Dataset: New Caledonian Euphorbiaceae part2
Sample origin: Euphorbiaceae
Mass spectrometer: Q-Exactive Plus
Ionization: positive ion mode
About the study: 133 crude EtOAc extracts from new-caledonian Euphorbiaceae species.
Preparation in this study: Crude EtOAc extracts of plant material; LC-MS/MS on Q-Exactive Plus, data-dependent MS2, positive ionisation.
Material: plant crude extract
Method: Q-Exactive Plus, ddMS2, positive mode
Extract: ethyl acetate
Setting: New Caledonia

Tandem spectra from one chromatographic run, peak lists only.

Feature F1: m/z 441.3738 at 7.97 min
{57.071, 206}
{64.007, 304}
{67.055, 157}
{69.071, 308}
{71.087, 155}
{81.071, 569}
{83.086, 236}
{93.071, 278}
{95.086, 1000}
{97.102, 154}
{105.071, 153}
{107.086, 721}
{109.102, 895}
{119.086, 475}
{121.102, 810}
{123.118, 365}
{133.102, 512}
{135.118, 680}
{137.133, 250}
{145.102, 162}
{147.118, 492}
{149.133, 678}
{159.118, 246}
{161.133, 474}
{163.149, 348}
{173.134, 156}
{175.149, 313}
{177.165, 225}
{187.149, 171}
{189.165, 386}
{191.181, 150}
{201.165, 184}
{203.180, 384}
{204.184, 156}
{205.160, 185}
{217.196, 267}

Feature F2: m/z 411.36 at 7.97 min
{55.055, 225}
{57.071, 246}
{69.071, 423}
{81.071, 584}
{83.086, 876}
{85.066, 442}
{93.071, 221}
{95.086, 1000}
{96.090, 278}
{97.102, 191}
{105.071, 201}
{107.086, 497}
{108.090, 144}
{109.102, 530}
{110.105, 171}
{119.086, 295}
{121.102, 555}
{122.105, 211}
{123.118, 214}
{133.102, 460}
{134.105, 170}
{135.118, 532}
{137.133, 155}
{145.102, 193}
{147.118, 344}
{149.133, 176}
{159.118, 203}
{161.134, 246}
{162.137, 186}
{163.149, 148}
{175.149, 197}
{177.165, 147}
{189.165, 372}
{190.168, 287}
{203.181, 167}
{204.184, 189}

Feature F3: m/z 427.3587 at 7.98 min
{63.970, 549}
{69.070, 76}
{81.070, 400}
{83.086, 144}
{85.065, 473}
{93.070, 144}
{95.086, 1000}
{105.070, 130}
{107.086, 532}
{109.101, 609}
{113.096, 131}
{119.086, 235}
{121.101, 565}
{123.117, 251}
{127.112, 240}
{133.101, 356}
{135.117, 446}
{137.133, 240}
{145.101, 202}
{147.117, 224}
{149.132, 289}
{153.127, 165}
{159.117, 154}
{161.133, 319}
{163.148, 205}
{173.133, 148}
{175.148, 315}
{177.164, 542}
{187.148, 173}
{189.164, 349}
{191.179, 173}
{201.164, 228}
{203.180, 207}
{205.159, 132}
{217.195, 132}
{241.194, 120}

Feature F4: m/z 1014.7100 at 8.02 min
{1013.704, 1000}
{1014.707, 984}

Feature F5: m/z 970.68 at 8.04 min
{969.676, 1000}
{970.679, 976}

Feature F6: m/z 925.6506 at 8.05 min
{925.649, 1000}

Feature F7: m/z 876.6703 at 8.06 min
{69.071, 55}
{71.087, 284}
{73.066, 121}
{83.087, 47}
{85.102, 209}
{87.045, 146}
{89.061, 1000}
{90.064, 21}
{97.103, 47}
{111.119, 24}
{117.092, 57}
{131.072, 17}
{133.087, 224}
{177.114, 27}
{311.297, 38}

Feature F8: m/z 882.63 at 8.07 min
{63.888, 7}
{63.892, 16}
{882.626, 1000}

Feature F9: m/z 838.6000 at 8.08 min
{63.972, 23}
{838.597, 1000}

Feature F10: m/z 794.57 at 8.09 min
{793.565, 1000}
{794.568, 829}

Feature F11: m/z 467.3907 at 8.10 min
{57.071, 82}
{67.055, 114}
{69.071, 135}
{81.071, 694}
{83.086, 85}
{93.071, 131}
{95.086, 1000}
{105.071, 99}
{107.086, 209}
{109.102, 393}
{119.086, 130}
{121.102, 206}
{123.118, 311}
{131.086, 74}
{133.102, 194}
{135.118, 206}
{137.133, 755}
{138.137, 52}
{145.102, 112}
{147.118, 142}
{149.133, 153}
{157.102, 56}
{159.118, 97}
{161.133, 95}
{171.118, 60}
{173.133, 85}
{185.134, 72}
{187.149, 97}
{189.165, 113}
{191.180, 59}
{199.149, 52}
{201.165, 76}
{213.165, 68}
{215.181, 69}
{227.181, 98}
{229.196, 80}

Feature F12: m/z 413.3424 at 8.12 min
{55.055, 62}
{57.071, 292}
{64.031, 142}
{67.055, 104}
{69.071, 248}
{71.086, 340}
{79.055, 75}
{81.071, 826}
{83.086, 177}
{85.102, 286}
{93.070, 210}
{95.086, 478}
{97.102, 145}
{105.070, 36}
{107.086, 354}
{109.102, 247}
{111.081, 52}
{111.117, 111}
{119.086, 42}
{121.102, 402}
{123.117, 135}
{131.086, 22}
{133.102, 96}
{135.117, 1000}
{136.121, 64}
{137.133, 65}
{147.117, 53}
{149.133, 257}
{159.117, 49}
{161.133, 44}
{163.148, 356}
{164.152, 37}
{173.133, 37}
{177.164, 201}
{191.179, 65}
{275.274, 271}

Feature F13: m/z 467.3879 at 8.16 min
{57.071, 129}
{67.055, 150}
{69.071, 164}
{79.055, 33}
{81.070, 728}
{83.086, 115}
{93.070, 139}
{95.086, 1000}
{97.102, 33}
{105.070, 105}
{107.086, 244}
{109.101, 455}
{119.086, 132}
{121.101, 218}
{123.117, 338}
{131.086, 78}
{133.101, 229}
{135.117, 177}
{137.132, 732}
{145.101, 83}
{147.117, 123}
{149.132, 137}
{159.117, 105}
{161.132, 84}
{171.117, 66}
{173.132, 108}
{175.148, 34}
{185.133, 71}
{187.148, 110}
{189.164, 75}
{199.147, 30}
{201.164, 69}
{213.164, 32}
{215.179, 60}
{227.179, 79}
{229.195, 70}

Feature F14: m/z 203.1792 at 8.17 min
{55.055, 64}
{57.071, 16}
{67.055, 63}
{69.070, 149}
{72.099, 9}
{79.055, 56}
{81.070, 231}
{83.086, 21}
{91.055, 65}
{93.070, 126}
{95.086, 418}
{96.089, 13}
{97.101, 18}
{102.091, 11}
{105.070, 339}
{107.086, 318}
{108.089, 10}
{109.101, 350}
{119.086, 288}
{121.101, 153}
{122.071, 14}
{123.117, 55}
{133.101, 454}
{134.105, 19}
{135.117, 52}
{145.101, 20}
{147.117, 764}
{148.120, 52}
{160.125, 14}
{161.082, 91}
{161.132, 250}
{162.088, 10}
{162.136, 15}
{163.098, 12}
{175.148, 112}
{203.179, 1000}

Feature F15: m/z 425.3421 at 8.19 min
{67.055, 85}
{69.071, 148}
{81.070, 308}
{83.086, 125}
{93.070, 119}
{95.086, 1000}
{105.071, 120}
{107.086, 277}
{109.102, 512}
{119.086, 200}
{121.102, 375}
{123.117, 179}
{133.101, 193}
{135.117, 221}
{137.133, 112}
{145.101, 91}
{147.117, 180}
{149.133, 219}
{159.117, 103}
{161.133, 157}
{163.148, 167}
{173.133, 90}
{175.148, 305}
{177.127, 81}
{177.164, 361}
{189.164, 210}
{191.180, 180}
{201.164, 165}
{203.179, 130}
{205.159, 90}
{217.159, 100}
{217.195, 105}
{219.175, 198}
{273.222, 167}
{407.331, 284}
{425.340, 429}

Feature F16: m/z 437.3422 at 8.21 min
{69.034, 105}
{69.071, 105}
{81.070, 127}
{89.060, 124}
{95.086, 389}
{107.086, 172}
{109.102, 194}
{119.086, 113}
{121.101, 235}
{123.117, 125}
{133.102, 251}
{135.117, 128}
{137.133, 110}
{147.117, 109}
{149.096, 105}
{149.133, 110}
{159.117, 266}
{161.133, 94}
{173.133, 345}
{175.112, 126}
{185.133, 239}
{187.148, 136}
{191.143, 391}
{191.180, 178}
{201.128, 101}
{203.143, 107}
{213.128, 436}
{231.175, 119}
{233.155, 117}
{259.206, 121}
{353.286, 101}
{395.332, 129}
{401.320, 90}
{419.332, 600}
{420.335, 91}
{437.342, 1000}

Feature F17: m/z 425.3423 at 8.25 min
{57.071, 102}
{69.071, 177}
{71.086, 78}
{81.070, 339}
{83.086, 145}
{93.070, 109}
{95.086, 557}
{97.102, 92}
{105.070, 102}
{107.086, 250}
{109.101, 420}
{119.086, 152}
{121.101, 276}
{123.117, 202}
{133.101, 248}
{135.117, 230}
{137.132, 128}
{145.101, 89}
{147.117, 169}
{149.132, 244}
{159.117, 86}
{161.132, 184}
{163.148, 147}
{173.096, 78}
{175.148, 101}
{177.164, 91}
{179.143, 82}
{189.164, 196}
{191.180, 122}
{201.164, 82}
{203.180, 195}
{215.180, 127}
{217.195, 120}
{267.175, 150}
{365.323, 90}
{425.340, 1000}

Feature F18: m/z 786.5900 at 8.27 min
{57.070, 18}
{69.070, 10}
{71.086, 13}
{81.070, 12}
{83.086, 13}
{85.102, 13}
{87.045, 16}
{89.060, 199}
{95.086, 21}
{109.101, 11}
{133.086, 64}
{184.073, 20}
{311.294, 1000}
{312.298, 105}

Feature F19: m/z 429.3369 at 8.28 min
{57.071, 133}
{69.071, 443}
{81.070, 435}
{83.086, 234}
{93.070, 169}
{95.086, 775}
{105.070, 151}
{107.086, 421}
{109.102, 510}
{111.081, 190}
{111.117, 135}
{119.086, 213}
{121.101, 774}
{123.117, 351}
{127.075, 191}
{133.101, 221}
{135.117, 668}
{137.133, 187}
{139.075, 187}
{139.112, 136}
{147.117, 305}
{149.132, 225}
{153.128, 638}
{159.117, 154}
{161.133, 268}
{165.091, 252}
{175.149, 187}
{181.123, 432}
{187.147, 158}
{189.164, 203}
{199.133, 274}
{215.179, 142}
{231.211, 324}
{309.279, 169}
{311.295, 1000}
{411.325, 134}

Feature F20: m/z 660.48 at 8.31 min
{63.801, 15}
{63.805, 43}
{375.202, 38}
{660.479, 1000}

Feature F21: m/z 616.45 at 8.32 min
{63.787, 21}
{331.174, 37}
{616.451, 1000}

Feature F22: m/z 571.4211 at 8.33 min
{63.806, 16}
{287.147, 23}
{288.151, 5}
{571.419, 1000}

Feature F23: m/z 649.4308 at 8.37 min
{57.071, 19}
{64.004, 58}
{64.008, 24}
{67.055, 26}
{69.070, 25}
{81.070, 12}
{83.086, 10}
{93.070, 23}
{95.086, 33}
{107.086, 10}
{109.101, 22}
{117.034, 12}
{121.101, 12}
{145.029, 346}
{177.055, 1000}
{178.058, 36}
{311.295, 11}
{335.219, 25}
{337.234, 27}

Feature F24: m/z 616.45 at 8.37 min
{57.071, 13}
{67.055, 13}
{69.071, 12}
{81.070, 21}
{89.060, 30}
{95.086, 25}
{109.102, 14}
{121.101, 16}
{319.225, 38}
{331.172, 31}
{335.218, 12}
{616.448, 1000}

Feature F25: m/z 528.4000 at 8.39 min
{89.060, 21}
{243.120, 31}
{528.396, 1000}

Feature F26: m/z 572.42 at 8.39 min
{89.060, 25}
{287.147, 36}
{572.422, 1000}

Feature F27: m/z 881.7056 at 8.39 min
{81.070, 10}
{85.077, 5}
{121.101, 6}
{597.434, 35}
{881.697, 1000}

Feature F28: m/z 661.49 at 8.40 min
{81.071, 6}
{95.086, 9}
{661.486, 1000}

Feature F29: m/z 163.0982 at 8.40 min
{54.035, 896}
{68.050, 43}
{72.938, 10}
{80.038, 21}
{80.050, 11}
{81.045, 733}
{81.070, 23}
{82.053, 34}
{83.061, 24}
{93.070, 23}
{95.061, 125}
{95.086, 12}
{97.077, 59}
{98.072, 19}
{105.045, 10}
{107.061, 27}
{107.086, 62}
{108.057, 18}
{109.076, 23}
{110.072, 33}
{113.964, 79}
{119.061, 11}
{120.056, 44}
{121.064, 101}
{121.077, 63}
{121.102, 29}
{122.072, 996}
{123.081, 70}
{131.974, 18}
{136.087, 407}
{137.091, 19}
{140.082, 63}
{146.071, 39}
{163.098, 1000}

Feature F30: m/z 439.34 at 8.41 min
{55.055, 37}
{57.071, 67}
{64.095, 104}
{67.055, 42}
{69.071, 74}
{81.071, 142}
{83.086, 66}
{89.060, 89}
{93.070, 49}
{95.086, 313}
{97.102, 76}
{105.070, 35}
{107.086, 110}
{109.102, 175}
{119.086, 78}
{121.102, 124}
{123.118, 103}
{133.102, 93}
{135.117, 119}
{137.133, 62}
{145.102, 49}
{147.117, 90}
{149.132, 75}
{159.117, 79}
{161.133, 52}
{163.149, 39}
{173.133, 58}
{175.148, 68}
{187.149, 48}
{189.164, 106}
{191.179, 41}
{201.164, 66}
{203.180, 48}
{215.180, 57}
{421.346, 56}
{439.341, 1000}

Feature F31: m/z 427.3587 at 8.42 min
{55.055, 247}
{57.071, 554}
{67.055, 206}
{69.071, 812}
{71.086, 514}
{81.071, 788}
{83.086, 756}
{85.102, 318}
{93.071, 270}
{95.086, 1000}
{97.065, 264}
{97.102, 386}
{105.071, 254}
{107.086, 514}
{109.102, 602}
{111.117, 216}
{119.086, 269}
{121.102, 450}
{123.117, 518}
{133.102, 384}
{135.118, 318}
{145.102, 643}
{147.117, 879}
{149.133, 312}
{159.117, 603}
{161.133, 418}
{163.149, 236}
{173.133, 264}
{191.107, 222}
{193.123, 219}
{199.149, 336}
{241.196, 350}
{245.155, 333}
{381.352, 645}
{409.350, 222}
{427.355, 250}

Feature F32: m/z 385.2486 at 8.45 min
{57.071, 43}
{71.087, 47}
{77.018, 19}
{102.013, 375}
{118.974, 61}
{160.996, 783}
{231.100, 26}
{273.122, 1000}
{274.125, 51}
{385.248, 308}

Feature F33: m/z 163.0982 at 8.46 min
{54.035, 812}
{64.041, 19}
{64.045, 41}
{68.050, 29}
{80.038, 22}
{81.045, 681}
{81.071, 15}
{82.053, 41}
{83.061, 24}
{93.071, 31}
{95.061, 114}
{97.077, 39}
{98.072, 20}
{105.046, 17}
{107.061, 31}
{107.086, 60}
{109.077, 16}
{110.072, 38}
{113.964, 59}
{119.061, 18}
{120.056, 46}
{121.064, 78}
{121.077, 53}
{121.102, 23}
{122.072, 1000}
{123.079, 72}
{135.118, 17}
{136.087, 396}
{140.082, 58}
{146.072, 51}
{163.098, 946}

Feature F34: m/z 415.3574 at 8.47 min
{55.055, 149}
{57.071, 393}
{69.070, 309}
{71.086, 332}
{81.070, 958}
{83.086, 363}
{85.102, 164}
{93.070, 232}
{95.086, 1000}
{97.102, 481}
{105.070, 152}
{107.086, 366}
{109.101, 527}
{111.117, 217}
{119.086, 199}
{121.101, 262}
{123.117, 279}
{133.101, 225}
{135.117, 311}
{137.132, 171}
{145.101, 239}
{147.117, 332}
{149.096, 145}
{149.132, 181}
{157.101, 250}
{159.117, 433}
{161.097, 156}
{161.132, 174}
{163.112, 166}
{173.133, 212}
{175.112, 618}
{185.132, 162}
{253.196, 176}
{379.336, 277}
{397.346, 652}
{415.358, 776}

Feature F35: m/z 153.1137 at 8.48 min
{56.050, 22}
{58.066, 29}
{59.061, 38}
{68.050, 76}
{69.046, 52}
{70.066, 158}
{71.061, 62}
{72.045, 18}
{72.081, 37}
{82.066, 22}
{83.061, 44}
{84.056, 34}
{85.077, 171}
{93.070, 16}
{94.066, 23}
{95.061, 196}
{96.056, 18}
{96.081, 10}
{97.076, 50}
{107.086, 22}
{109.076, 91}
{110.072, 235}
{111.055, 18}
{111.080, 164}
{111.092, 241}
{112.087, 615}
{113.108, 29}
{122.071, 36}
{124.087, 23}
{125.107, 17}
{126.103, 45}
{135.082, 10}
{135.092, 27}
{136.087, 333}
{137.107, 16}
{153.113, 1000}

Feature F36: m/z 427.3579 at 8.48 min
{55.055, 146}
{57.071, 194}
{67.055, 138}
{69.071, 284}
{81.070, 509}
{83.086, 276}
{93.070, 286}
{95.086, 1000}
{97.102, 275}
{105.070, 150}
{107.086, 656}
{109.102, 908}
{119.086, 223}
{121.102, 912}
{123.117, 434}
{133.101, 313}
{135.117, 652}
{137.133, 324}
{145.101, 112}
{147.117, 571}
{149.096, 99}
{149.133, 465}
{153.091, 290}
{161.133, 327}
{163.148, 285}
{165.091, 89}
{167.107, 211}
{173.096, 185}
{175.148, 270}
{177.164, 190}
{181.123, 101}
{189.164, 183}
{191.179, 502}
{203.180, 407}
{205.195, 89}
{217.195, 389}

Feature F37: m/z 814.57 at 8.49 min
{81.070, 17}
{83.086, 13}
{89.060, 12}
{95.086, 11}
{311.296, 13}
{434.246, 10}
{435.253, 30}
{436.259, 11}
{447.218, 55}
{448.219, 25}
{461.233, 90}
{462.238, 77}
{463.243, 12}
{506.226, 20}
{507.277, 88}
{508.280, 39}
{517.259, 11}
{519.240, 14}
{520.241, 10}
{534.263, 266}
{535.270, 1000}
{536.274, 477}
{537.278, 44}

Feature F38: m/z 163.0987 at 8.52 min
{54.035, 883}
{56.051, 19}
{64.038, 42}
{64.042, 22}
{68.051, 28}
{80.038, 20}
{80.051, 18}
{81.046, 686}
{81.071, 17}
{82.049, 15}
{82.054, 35}
{83.062, 30}
{93.071, 25}
{95.062, 110}
{97.077, 49}
{98.073, 19}
{105.046, 23}
{107.062, 18}
{107.087, 49}
{108.057, 29}
{109.077, 24}
{110.073, 23}
{113.965, 35}
{120.057, 41}
{121.065, 88}
{121.077, 60}
{121.103, 19}
{122.073, 965}
{123.068, 12}
{123.081, 78}
{134.073, 10}
{135.119, 10}
{136.088, 394}
{140.083, 59}
{146.072, 42}
{163.099, 1000}

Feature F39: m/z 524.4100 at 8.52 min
{55.056, 70}
{57.071, 450}
{67.056, 53}
{69.071, 73}
{71.087, 382}
{81.071, 95}
{83.087, 78}
{85.103, 207}
{89.061, 1000}
{93.072, 61}
{95.087, 210}
{97.102, 105}
{121.103, 51}
{133.087, 234}
{191.797, 40}
{230.023, 108}
{233.155, 54}
{271.911, 56}
{311.298, 115}
{312.301, 321}
{497.879, 49}
{524.406, 883}

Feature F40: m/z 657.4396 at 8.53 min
{50.043, 23}
{57.071, 298}
{71.087, 271}
{73.066, 50}
{83.087, 28}
{85.032, 22}
{85.103, 216}
{87.045, 34}
{89.061, 1000}
{97.103, 33}
{109.103, 24}
{133.087, 240}
{136.843, 28}
{203.821, 26}
{229.988, 39}
{298.281, 24}
{312.300, 33}
{313.307, 41}
{404.396, 31}
{643.782, 26}
